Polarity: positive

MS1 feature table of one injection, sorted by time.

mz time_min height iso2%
759.438 14.73 1.2e2 -
655.289 14.73 9.3e1 -
293.225 14.73 4.5e1 -
923.307 14.73 4.2e1 -
278.246 14.74 1.3e2 -
598.409 14.74 8.8e1 -
777.466 14.74 5.6e1 -
503.351 14.74 5.5e1 -
822.530 14.74 5.1e1 -
672.410 14.74 3.6e1 -
417.190 14.75 5.7e1 -
238.179 14.75 4.4e1 -
704.437 14.75 3.7e1 -
794.501 14.76 1.3e2 -
722.448 14.76 5.5e1 -
813.523 14.76 7.0e1 -
643.450 14.76 5.6e1 -
686.293 14.76 5.2e1 -
820.488 14.76 5.1e1 -
687.299 14.77 1.1e2 -
657.281 14.77 4.3e1 -
703.289 14.78 6.8e1 -
960.584 14.78 4.0e1 -
503.359 14.79 5.0e1 -
585.425 14.79 4.4e1 -
609.436 14.79 3.8e1 -
819.477 14.80 9.8e1 -
814.525 14.80 6.8e1 -
828.531 14.80 6.1e1 -
829.520 14.81 6.4e1 -
965.540 14.81 5.7e1 -
184.984 14.81 5.5e1 -
802.483 14.81 4.9e1 -
671.294 14.81 4.6e1 -
820.493 14.82 4.7e1 -
617.418 14.82 1.3e2 -
685.276 14.82 6.2e1 -
654.292 14.82 5.2e1 -
653.289 14.82 4.7e1 -
140.992 14.82 4.3e1 -
381.240 14.82 4.1e1 -
659.308 14.83 5.3e1 -
317.209 14.83 4.0e1 -
585.439 14.84 6.0e1 -
631.381 14.84 3.4e1 -
381.235 14.85 3.9e1 -
780.533 14.87 5.6e1 -
284.915 14.87 3.4e1 -
583.420 14.87 9.2e1 -
184.984 14.87 6.1e1 -
657.291 14.87 4.7e1 -
736.492 14.87 3.9e1 -
117.958 14.88 3.4e1 -
245.880 14.89 6.0e1 -
139.988 14.89 4.2e1 -
715.186 14.89 3.8e1 -
638.273 14.89 3.8e1 -
106.905 14.90 3.3e1 -
243.883 14.91 1.1e2 -
149.023 14.91 9.3e1 -
140.988 14.91 5.7e1 -
672.413 14.91 3.8e1 -
265.253 14.92 8.9e1 -
785.473 14.92 7.9e1 -
608.267 14.92 5.8e1 -
752.481 14.92 5.0e1 -
607.289 14.92 4.6e1 -
818.459 14.92 3.8e1 -
841.544 14.93 1.1e2 -
610.266 14.93 5.3e1 -
748.475 14.93 5.0e1 -
787.499 14.93 4.5e1 -
862.486 14.93 4.3e1 -
633.404 14.93 1.1e2 -
828.534 14.93 7.6e1 -
814.519 14.93 6.6e1 -
780.539 14.93 5.9e1 -
625.438 14.93 5.3e1 -
607.302 14.93 4.8e1 -
632.403 14.93 3.5e1 -
609.272 14.94 1.2e2 -
489.350 14.94 1.2e2 -
965.498 14.94 6.5e1 -
641.287 14.94 4.2e1 -
490.360 14.94 4.1e1 -
761.476 14.95 9.6e1 -
990.017 14.95 6.5e1 -
263.245 14.95 5.9e1 -
111.519 14.95 5.4e1 -
960.549 14.95 5.4e1 -
925.475 14.95 5.3e1 -
919.453 14.95 5.0e1 -
752.496 14.95 4.0e1 -
677.196 14.96 1.0e2 -
916.519 14.96 7.0e1 -
979.511 14.96 6.2e1 -
464.204 14.96 6.2e1 -
980.518 14.96 6.2e1 -
920.464 14.96 5.2e1 -
643.450 14.96 3.8e1 -
737.490 14.96 3.6e1 -
465.202 14.96 3.5e1 -
900.521 14.96 3.4e1 -
753.490 14.97 1.1e2 -
335.257 14.97 8.2e1 -
506.219 14.97 6.7e1 -
989.017 14.97 6.4e1 -
853.478 14.97 6.0e1 -
545.380 14.97 3.7e1 -
1025.512 14.97 3.4e1 -
640.280 14.98 9.6e1 -
1015.635 14.98 5.5e1 -
691.268 14.98 4.9e1 -
140.995 14.98 3.8e1 -
995.571 14.98 3.7e1 -
719.257 14.98 1.3e2 -
651.246 14.98 1.2e2 -
1263.509 14.98 1.1e2 36
893.483 14.98 1.0e2 -
597.413 14.98 7.0e1 -
668.251 14.98 5.6e1 -
727.165 14.98 3.9e1 -
712.294 14.98 3.8e1 -
1589.842 14.99 1.2e2 49
1275.536 14.99 8.2e1 -
755.508 14.99 7.7e1 -
1255.495 14.99 7.5e1 -
786.489 14.99 7.4e1 -
702.259 14.99 6.5e1 -
692.262 14.99 5.5e1 -
728.288 14.99 4.7e1 -
903.482 14.99 3.9e1 -
675.428 14.99 3.4e1 -
742.281 15.00 6.1e1 -
756.501 15.00 4.7e1 -
805.502 15.00 4.5e1 -
902.485 15.00 4.2e1 -
722.278 15.00 3.9e1 -
744.295 15.00 3.9e1 -
665.413 15.00 3.8e1 -
753.274 15.00 3.3e1 -
1259.545 15.01 1.3e2 -
682.262 15.01 6.6e1 -
821.476 15.01 5.6e1 -
1291.527 15.01 4.5e1 -
973.534 15.01 4.2e1 -
490.353 15.01 3.7e1 -
708.268 15.02 1.3e2 -
542.389 15.02 1.1e2 -
609.265 15.02 1.1e2 -
793.490 15.02 8.5e1 -
705.279 15.02 7.4e1 -
727.273 15.02 7.1e1 -
1000.612 15.02 6.5e1 -
1861.798 15.02 5.7e1 -
1274.515 15.02 5.6e1 -
735.264 15.02 5.4e1 -
750.425 15.02 5.1e1 -
722.291 15.02 4.9e1 -
284.281 15.02 4.9e1 -
693.278 15.02 4.7e1 -
696.291 15.02 4.4e1 -
736.471 15.02 3.9e1 -
410.193 15.03 1.1e2 -
469.276 15.03 1.1e2 -
789.937 15.03 1.1e2 -
409.694 15.03 9.1e1 -
349.236 15.03 8.2e1 -
547.391 15.03 7.6e1 -
1255.515 15.03 7.6e1 -
571.415 15.03 6.6e1 -
413.216 15.03 6.3e1 -
720.279 15.03 5.9e1 -
1178.670 15.03 5.4e1 -
675.417 15.03 5.0e1 -
749.905 15.03 4.1e1 -
1282.738 15.03 3.6e1 -
716.266 15.03 3.4e1 -
1369.756 15.03 3.3e1 -
549.339 15.03 3.3e1 -
798.944 15.04 1.2e2 -
887.397 15.04 1.1e2 -
1014.630 15.04 9.2e1 -
934.553 15.04 8.7e1 -
858.522 15.04 8.7e1 -
1246.524 15.04 7.3e1 -
418.199 15.04 6.9e1 -
269.171 15.04 6.8e1 -
602.433 15.04 6.2e1 -
697.272 15.04 5.0e1 -
1580.948 15.04 4.8e1 -
1289.515 15.04 4.5e1 -
533.358 15.04 3.8e1 -
1187.676 15.04 3.7e1 -
1681.973 15.04 3.4e1 -
866.558 15.04 1.1e2 -
726.278 15.04 1.1e2 -
695.298 15.04 8.8e1 -
884.477 15.04 7.8e1 -
934.567 15.04 7.3e1 -
559.391 15.04 6.7e1 -
569.412 15.04 5.7e1 -
807.441 15.04 5.2e1 -
641.268 15.04 5.0e1 -
1001.614 15.04 4.6e1 -
729.178 15.04 4.5e1 -
1075.470 15.04 4.3e1 -
549.351 15.04 4.2e1 -
905.488 15.05 1.2e2 -
673.278 15.05 9.6e1 -
683.269 15.05 8.1e1 -
894.985 15.05 7.3e1 -
867.551 15.05 6.7e1 -
749.404 15.05 6.5e1 -
693.430 15.05 5.6e1 -
738.486 15.05 4.9e1 -
548.395 15.05 3.8e1 -
499.334 15.05 3.6e1 -
544.368 15.05 3.5e1 -
844.950 15.05 3.3e1 -
613.459 15.06 1.2e2 -
858.536 15.06 8.7e1 -
461.321 15.06 7.5e1 -
885.981 15.06 7.0e1 -
990.552 15.06 5.7e1 -
1284.237 15.06 4.9e1 -
631.398 15.06 4.7e1 -
488.342 15.06 4.5e1 -
1575.992 15.06 4.2e1 -
706.286 15.06 3.9e1 -
1170.666 15.06 3.6e1 -
1273.721 15.06 3.6e1 -
1189.694 15.06 3.4e1 -
719.264 15.07 1.1e2 -
699.265 15.07 1.1e2 -
543.375 15.07 9.4e1 -
799.945 15.07 8.7e1 -
849.511 15.07 6.8e1 -
605.366 15.07 6.6e1 -
555.367 15.07 5.8e1 -
1180.176 15.07 5.8e1 -
692.268 15.07 5.4e1 -
1083.794 15.07 3.7e1 -
701.265 15.08 1.0e2 -
1579.951 15.08 5.6e1 -
659.231 15.08 5.3e1 -
711.292 15.08 4.0e1 -
743.272 15.08 3.7e1 -
820.492 15.09 1.1e2 -
586.431 15.09 7.3e1 -
717.269 15.09 6.6e1 -
647.413 15.09 6.2e1 -
520.368 15.09 6.0e1 -
667.238 15.09 5.0e1 -
738.476 15.09 4.9e1 -
664.410 15.09 1.1e2 -
686.261 15.09 1.1e2 -
721.276 15.09 9.3e1 -
700.272 15.09 5.6e1 -
850.556 15.09 5.5e1 -
1384.754 15.09 4.7e1 -
1171.682 15.09 4.2e1 -
724.440 15.10 8.2e1 -
844.471 15.10 5.9e1 -
101.009 15.10 5.7e1 -
835.442 15.10 4.9e1 -
667.250 15.10 4.4e1 -
735.250 15.10 4.1e1 -
566.426 15.10 3.9e1 -
775.436 15.11 1.1e2 -
877.534 15.11 4.7e1 -
985.588 15.11 4.6e1 -
505.231 15.12 5.0e1 -
623.553 15.12 3.9e1 -
499.346 15.12 3.5e1 -
505.351 15.12 3.5e1 -
677.398 15.12 3.3e1 -
755.504 15.13 1.3e2 -
886.479 15.13 1.1e2 -
496.238 15.13 9.1e1 -
100.011 15.13 7.8e1 -
895.483 15.13 6.0e1 -
651.409 15.13 3.8e1 -
567.412 15.13 3.4e1 -
970.608 15.14 1.1e2 26
869.404 15.14 8.5e1 -
497.238 15.14 7.9e1 -
607.287 15.14 5.9e1 -
717.421 15.14 5.4e1 -
858.420 15.14 4.6e1 -
677.207 15.14 4.6e1 -
960.566 15.14 3.9e1 -
675.432 15.14 3.7e1 -
791.946 15.15 9.5e1 -
805.488 15.15 8.8e1 -
692.443 15.15 7.7e1 -
705.399 15.15 6.6e1 -
618.428 15.15 5.1e1 -
383.250 15.15 4.2e1 -
709.460 15.15 1.2e2 -
814.483 15.15 1.2e2 -
760.430 15.15 1.1e2 -
755.490 15.15 1.1e2 -
719.411 15.15 1.1e2 -
565.422 15.15 9.1e1 -
633.414 15.15 8.5e1 -
871.408 15.15 7.6e1 -
517.350 15.15 7.3e1 -
806.514 15.15 6.8e1 -
832.491 15.15 6.7e1 -
752.480 15.15 6.5e1 -
701.419 15.15 6.0e1 -
865.423 15.15 5.9e1 -
496.740 15.15 5.7e1 -
720.399 15.15 5.4e1 -
403.195 15.15 4.2e1 -
712.459 15.15 4.2e1 -
614.454 15.15 4.1e1 -
833.506 15.15 3.9e1 -
813.956 15.15 3.5e1 -
613.458 15.16 1.2e2 -
828.527 15.16 8.6e1 -
713.370 15.16 8.5e1 -
625.447 15.16 7.3e1 -
477.315 15.16 6.5e1 -
812.407 15.16 6.5e1 -
679.364 15.16 5.9e1 -
990.537 15.16 5.2e1 -
870.409 15.16 4.8e1 -
545.370 15.16 4.5e1 -
859.424 15.16 4.4e1 -
317.207 15.16 4.0e1 -
643.446 15.17 6.9e1 -
723.369 15.17 6.6e1 -
117.961 15.17 5.0e1 -
658.293 15.17 4.9e1 -
540.373 15.17 3.9e1 -
852.571 15.18 9.4e1 -
816.495 15.18 9.0e1 -
843.504 15.18 5.8e1 -
790.504 15.19 1.0e2 -
138.979 15.19 8.0e1 -
101.507 15.19 5.6e1 -
432.213 15.19 5.6e1 -
433.219 15.19 3.8e1 -
145.955 15.19 3.3e1 -
868.564 15.20 9.1e1 -
838.552 15.20 7.2e1 -
649.406 15.20 7.1e1 -
516.371 15.20 6.7e1 -
505.238 15.20 6.4e1 -
686.278 15.20 5.8e1 -
947.486 15.20 5.8e1 -
854.565 15.20 5.5e1 -
703.285 15.20 5.4e1 -
883.495 15.20 1.1e2 -
115.965 15.20 1.1e2 -
245.879 15.20 5.9e1 -
184.984 15.20 4.9e1 -
989.522 15.21 1.0e2 -
533.375 15.21 4.7e1 -
715.204 15.21 3.8e1 -
969.587 15.22 1.1e2 -
884.490 15.22 1.1e2 -
545.381 15.22 5.5e1 -
451.357 15.22 3.8e1 -
704.287 15.22 3.6e1 -
647.390 15.23 5.4e1 -
706.409 15.23 4.5e1 -
410.195 15.24 1.2e2 -
810.396 15.24 6.0e1 -
865.408 15.24 4.7e1 -
537.404 15.24 4.5e1 -
381.240 15.24 3.3e1 -
226.177 15.24 3.3e1 -
677.362 15.25 1.2e2 -
758.418 15.25 1.2e2 -
655.281 15.25 1.1e2 -
848.511 15.25 8.8e1 -
766.462 15.25 7.3e1 -
866.562 15.25 5.8e1 -
700.436 15.25 5.5e1 -
182.963 15.25 5.4e1 -
647.398 15.25 5.3e1 -
692.433 15.25 4.6e1 -
146.982 15.25 3.6e1 -
849.532 15.26 9.1e1 -
643.268 15.26 8.2e1 -
673.270 15.26 6.1e1 -
858.521 15.26 5.8e1 -
844.494 15.26 5.2e1 -
573.376 15.26 4.8e1 -
349.132 15.26 4.8e1 -
970.582 15.26 4.6e1 -
1213.531 15.26 3.9e1 -
963.321 15.26 3.9e1 -
476.313 15.26 3.3e1 -
729.367 15.26 1.3e2 -
410.190 15.26 1.2e2 -
820.470 15.26 1.2e2 -
